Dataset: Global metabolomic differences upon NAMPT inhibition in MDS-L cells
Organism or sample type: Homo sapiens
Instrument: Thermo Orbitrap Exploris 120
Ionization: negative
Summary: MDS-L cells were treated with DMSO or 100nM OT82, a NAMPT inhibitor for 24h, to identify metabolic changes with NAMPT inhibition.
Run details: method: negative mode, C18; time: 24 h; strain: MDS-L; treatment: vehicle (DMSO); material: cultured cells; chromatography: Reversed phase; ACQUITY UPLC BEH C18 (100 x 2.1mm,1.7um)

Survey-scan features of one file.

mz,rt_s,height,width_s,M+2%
133.014,229,1.3e5,16,-
156.997,229,1.1e5,2,-
313.238,229,8.7e4,2,-
202.987,229,7.5e4,2,-
154.947,229,6.6e4,11,-
143.108,229,6.5e4,2,-
243.197,229,6.4e4,1,-
311.223,229,4.6e4,1,-
116.934,229,2.6e5,5,-
157.123,229,2.5e5,1,-
132.929,229,2.3e5,4,-
327.254,229,1.0e5,1,-
146.926,229,8.2e4,2,-
204.904,229,8.1e4,3,-
241.181,229,6.0e4,1,-
203.905,229,3.5e4,2,-
303.109,229,3.4e4,5,-
205.072,229,2.9e4,9,-
241.075,229,6.0e4,14,-
202.903,229,5.4e4,3,-
426.022,229,5.2e4,10,-
198.905,229,4.4e4,3,-
148.924,229,4.1e4,3,-
798.558,229,4.0e4,2,-
206.906,229,3.6e4,3,-
171.139,230,3.2e5,1,-
160.893,230,3.1e5,4,-
299.099,230,3.0e5,20,-
156.895,230,2.5e5,5,-
237.871,230,2.1e5,6,-
164.896,230,2.0e5,4,-
161.894,230,1.8e5,4,-
234.872,230,1.8e5,7,-
158.893,230,1.6e5,4,-
255.197,230,1.3e5,2,-
236.870,230,1.2e5,8,-
242.873,230,1.1e5,7,-
339.200,230,4.2e4,3,-
329.233,230,3.7e4,2,-
200.904,230,3.0e4,3,-
240.871,230,3.5e5,6,-
159.894,230,2.9e5,5,-
238.870,230,2.3e5,6,-
340.796,230,2.1e5,17,-
271.228,230,1.3e5,2,-
88.988,230,9.6e4,16,-
336.796,230,9.3e4,15,-
299.044,230,6.4e4,14,-
884.721,230,4.0e4,2,-
337.796,230,1.5e5,15,-
334.797,230,1.2e5,14,-
585.364,230,5.8e4,1,-
369.301,230,5.5e4,1,-
882.666,230,3.2e4,2,-
269.212,231,1.9e5,3,-
338.795,231,1.6e5,16,-
239.871,231,1.2e5,6,-
339.796,231,1.1e5,13,-
299.259,231,3.9e4,5,-
383.317,231,3.9e4,1,-
794.555,231,3.6e4,4,-
185.155,231,8.4e4,2,-
143.916,231,3.8e4,7,-
342.798,231,7.4e4,17,-
341.796,231,3.6e4,6,-
156.001,231,3.2e4,8,-
174.947,231,1.3e5,17,-
282.958,231,7.8e4,13,-
285.134,231,2.9e4,1,-
78.959,232,2.6e5,4,-
227.202,232,7.7e4,12,-
378.241,232,5.1e4,2,-
244.095,232,4.4e4,2,-
411.348,232,4.0e4,1,-
199.170,232,1.1e5,3,-
297.244,232,7.1e4,7,-
260.976,232,6.3e4,16,-
147.030,232,5.9e4,10,-
401.302,233,3.4e4,5,-
364.961,233,3.2e4,9,-
137.892,233,5.6e4,12,-
318.891,233,4.0e4,14,-
274.887,233,3.0e4,13,-
216.928,233,9.8e4,14,-
132.900,233,7.4e4,10,-
213.186,233,5.4e4,5,-
196.904,233,5.3e4,12,-
258.913,233,3.2e4,14,-
135.895,234,1.6e5,15,-
78.959,234,2.7e5,1,-
118.927,234,2.0e5,9,-
154.928,234,5.3e4,14,-
178.973,234,1.4e5,12,-
298.932,234,5.7e4,15,-
336.887,234,4.8e4,10,-
314.905,234,4.1e4,11,-
356.846,234,3.4e4,16,-
268.942,234,2.8e4,6,-
316.854,234,7.3e4,14,-
274.872,234,3.7e4,12,-
